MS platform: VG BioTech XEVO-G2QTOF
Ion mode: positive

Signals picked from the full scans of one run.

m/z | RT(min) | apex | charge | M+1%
136.074 | 2.26 | 1.5e2 | - | -
220.115 | 2.27 | 3.2e2 | - | -
539.189 | 2.27 | 2.0e2 | - | -
327.117 | 2.27 | 1.8e2 | - | -
242.984 | 2.27 | 1.3e2 | - | -
476.115 | 2.27 | 1.2e2 | - | -
127.041 | 2.28 | 1.8e2 | - | -
224.091 | 2.28 | 1.5e2 | - | -
138.089 | 2.28 | 4.2e2 | - | -
154.989 | 2.28 | 1.6e2 | - | -
153.138 | 2.28 | 1.6e2 | - | -
103.053 | 2.29 | 3.9e2 | - | -
245.062 | 2.29 | 3.6e2 | - | -
135.568 | 2.29 | 2.6e2 | - | -
137.059 | 2.29 | 1.8e2 | - | -
159.962 | 2.29 | 1.2e2 | - | -
190.092 | 2.30 | 1.3e2 | - | -
186.952 | 2.30 | 1.3e2 | - | -
237.089 | 2.31 | 4.2e2 | - | -
197.082 | 2.31 | 4.1e2 | - | -
202.951 | 2.31 | 3.7e2 | - | -
141.959 | 2.31 | 3.2e2 | - | -
163.040 | 2.31 | 3.0e2 | - | -
158.573 | 2.31 | 1.6e2 | - | -
154.992 | 2.32 | 2.1e2 | - | -
427.203 | 2.32 | 1.8e2 | - | -
141.956 | 2.32 | 2.6e2 | - | -
153.130 | 2.32 | 1.4e2 | - | -
107.048 | 2.32 | 1.3e2 | - | -
177.055 | 2.32 | 1.3e2 | - | -
358.093 | 2.35 | 1.6e2 | - | -
181.070 | 2.35 | 1.5e2 | - | -
485.198 | 2.35 | 1.5e2 | - | -
158.077 | 2.35 | 3.4e2 | - | -
102.013 | 2.36 | 1.3e2 | - | -
251.135 | 2.36 | 4.0e2 | - | -
169.978 | 2.36 | 3.9e2 | - | -
382.189 | 2.36 | 2.6e2 | - | -
171.989 | 2.36 | 1.6e2 | - | -
143.039 | 2.36 | 1.5e2 | - | -
606.235 | 2.36 | 1.4e2 | - | -
199.986 | 2.36 | 1.3e2 | - | -
153.126 | 2.36 | 1.2e2 | - | -
361.090 | 2.36 | 1.1e2 | - | -
182.985 | 2.37 | 2.8e2 | - | -
182.080 | 2.37 | 2.0e2 | - | -
175.062 | 2.37 | 1.2e2 | - | -
308.088 | 2.37 | 2.4e2 | - | -
171.993 | 2.38 | 2.6e2 | - | -
157.997 | 2.38 | 2.3e2 | - | -
335.109 | 2.38 | 2.0e2 | - | -
384.115 | 2.38 | 1.5e2 | - | -
169.970 | 2.38 | 1.4e2 | - | -
184.983 | 2.38 | 1.2e2 | - | -
154.967 | 2.38 | 1.2e2 | - | -
331.081 | 2.38 | 1.9e2 | - | -
182.083 | 2.38 | 1.8e2 | - | -
388.122 | 2.38 | 1.5e2 | - | -
619.254 | 2.39 | 3.4e2 | - | -
484.193 | 2.39 | 2.2e2 | - | -
196.097 | 2.39 | 2.1e2 | - | -
426.022 | 2.39 | 1.8e2 | - | -
181.087 | 2.39 | 1.6e2 | - | -
182.981 | 2.39 | 1.6e2 | - | -
156.963 | 2.39 | 1.4e2 | - | -
158.120 | 2.39 | 1.2e2 | - | -
710.203 | 2.39 | 1.3e2 | - | -
200.089 | 2.39 | 1.2e2 | - | -
169.050 | 2.40 | 2.0e2 | - | -
199.062 | 2.40 | 1.6e2 | - | -
221.090 | 2.40 | 3.8e2 | - | -
467.048 | 2.40 | 3.1e2 | - | -
605.227 | 2.40 | 2.4e2 | - | -
193.087 | 2.40 | 1.4e2 | - | -
374.129 | 2.40 | 1.3e2 | - | -
113.060 | 2.40 | 1.3e2 | - | -
184.096 | 2.41 | 3.8e2 | - | -
426.034 | 2.41 | 2.2e2 | - | -
157.053 | 2.41 | 2.6e2 | - | -
258.070 | 2.41 | 2.5e2 | - | -
120.082 | 2.41 | 2.3e2 | - | -
171.062 | 2.41 | 1.9e2 | - | -
372.106 | 2.42 | 1.9e2 | - | -
147.041 | 2.42 | 1.7e2 | - | -
154.995 | 2.42 | 1.4e2 | - | -
116.069 | 2.42 | 1.4e2 | - | -
211.098 | 2.42 | 1.2e2 | - | -
129.054 | 2.42 | 2.4e2 | - | -
141.956 | 2.42 | 2.4e2 | - | -
221.602 | 2.42 | 1.3e2 | - | -
250.128 | 2.42 | 1.3e2 | - | -
163.041 | 2.43 | 4.0e2 | - | -
517.163 | 2.43 | 2.9e2 | - | -
147.044 | 2.43 | 2.4e2 | - | -
709.222 | 2.43 | 1.6e2 | - | -
175.059 | 2.43 | 2.9e2 | - | -
155.034 | 2.43 | 2.3e2 | - | -
517.147 | 2.43 | 2.2e2 | - | -
138.052 | 2.43 | 1.4e2 | - | -
157.132 | 2.44 | 1.8e2 | - | -
182.078 | 2.44 | 1.6e2 | - | -
467.049 | 2.44 | 2.9e2 | - | -
252.135 | 2.45 | 4.2e2 | 1 | 17
181.052 | 2.45 | 2.4e2 | - | -
111.044 | 2.45 | 1.8e2 | - | -
547.142 | 2.45 | 1.6e2 | - | -
249.123 | 2.45 | 1.5e2 | - | -
186.112 | 2.45 | 1.3e2 | - | -
139.038 | 2.46 | 3.9e2 | - | -
411.068 | 2.46 | 3.5e2 | - | -
202.953 | 2.46 | 3.1e2 | - | -
130.008 | 2.46 | 2.8e2 | - | -
203.138 | 2.46 | 2.3e2 | - | -
102.011 | 2.46 | 2.2e2 | - | -
727.198 | 2.46 | 1.9e2 | 1 | 48
465.190 | 2.46 | 1.3e2 | - | -
203.142 | 2.46 | 3.3e2 | - | -
154.990 | 2.46 | 2.4e2 | - | -
130.051 | 2.46 | 2.0e2 | - | -
113.965 | 2.46 | 1.9e2 | - | -
337.098 | 2.46 | 1.9e2 | - | -
484.207 | 2.46 | 1.2e2 | - | -
157.049 | 2.47 | 4.1e2 | - | -
254.100 | 2.47 | 1.5e2 | - | -
199.058 | 2.47 | 1.3e2 | - | -
181.082 | 2.47 | 2.0e2 | - | -
409.048 | 2.47 | 1.9e2 | - | -
107.050 | 2.47 | 1.6e2 | - | -
135.044 | 2.47 | 1.6e2 | - | -
181.047 | 2.48 | 2.5e2 | - | -
192.063 | 2.48 | 1.8e2 | - | -
353.085 | 2.48 | 1.6e2 | - | -
140.071 | 2.48 | 1.4e2 | - | -
308.088 | 2.48 | 2.2e2 | - | -
337.089 | 2.48 | 2.0e2 | - | -
727.211 | 2.48 | 1.7e2 | - | -
129.057 | 2.48 | 1.5e2 | - | -
681.193 | 2.48 | 1.4e2 | - | -
396.130 | 2.48 | 1.2e2 | - | -
171.992 | 2.48 | 2.7e2 | - | -
148.059 | 2.48 | 1.6e2 | - | -
154.994 | 2.48 | 1.5e2 | - | -
484.216 | 2.48 | 1.2e2 | - | -
219.048 | 2.49 | 1.6e2 | - | -
184.988 | 2.49 | 1.2e2 | - | -
186.955 | 2.51 | 3.9e2 | - | -
182.986 | 2.51 | 3.1e2 | - | -
219.051 | 2.51 | 2.2e2 | - | -
709.195 | 2.51 | 1.8e2 | - | -
115.076 | 2.52 | 1.8e2 | - | -
130.012 | 2.52 | 1.5e2 | - | -
319.114 | 2.52 | 1.2e2 | - | -
355.098 | 2.52 | 3.0e2 | - | -
235.064 | 2.52 | 1.6e2 | - | -
171.996 | 2.52 | 1.6e2 | - | -
166.083 | 2.52 | 1.5e2 | - | -
179.029 | 2.52 | 1.4e2 | - | -
112.018 | 2.53 | 1.6e2 | - | -
387.204 | 2.53 | 1.4e2 | - | -
373.107 | 2.53 | 1.2e2 | - | -
182.984 | 2.53 | 3.0e2 | - | -
307.087 | 2.53 | 1.2e2 | - | -
149.930 | 2.54 | 1.3e2 | - | -
201.067 | 2.54 | 1.2e2 | - | -
147.044 | 2.54 | 2.0e2 | - | -
111.023 | 2.54 | 1.3e2 | - | -
605.238 | 2.55 | 1.8e2 | - | -
165.051 | 2.55 | 1.4e2 | - | -
159.961 | 2.55 | 1.3e2 | - | -
141.958 | 2.56 | 3.5e2 | - | -
202.951 | 2.56 | 3.2e2 | - | -
186.958 | 2.56 | 2.8e2 | - | -
194.054 | 2.56 | 1.9e2 | - | -
196.072 | 2.56 | 1.6e2 | - | -
955.358 | 2.56 | 1.2e2 | - | -
154.985 | 2.56 | 1.1e2 | - | -
413.081 | 2.56 | 2.7e2 | 1 | 26
428.043 | 2.56 | 2.5e2 | - | -
258.135 | 2.56 | 1.9e2 | - | -
235.141 | 2.56 | 1.8e2 | - | -
105.070 | 2.56 | 1.7e2 | - | -
171.148 | 2.56 | 1.3e2 | - | -
209.150 | 2.56 | 1.3e2 | - | -
135.101 | 2.57 | 3.2e2 | - | -
342.210 | 2.57 | 3.0e2 | - | -
355.095 | 2.57 | 1.5e2 | - | -
707.178 | 2.57 | 1.2e2 | - | -
178.052 | 2.57 | 1.3e2 | - | -
342.218 | 2.58 | 2.9e2 | - | -
336.109 | 2.58 | 2.0e2 | - | -
337.103 | 2.58 | 1.9e2 | - | -
517.157 | 2.58 | 1.7e2 | - | -
130.048 | 2.58 | 1.3e2 | - | -
212.070 | 2.58 | 2.1e2 | - | -
182.989 | 2.58 | 1.9e2 | - | -
341.142 | 2.58 | 1.8e2 | - | -
428.039 | 2.58 | 1.7e2 | - | -
89.503 | 2.58 | 1.3e2 | - | -
111.985 | 2.58 | 1.2e2 | - | -
122.097 | 2.58 | 1.2e2 | - | -
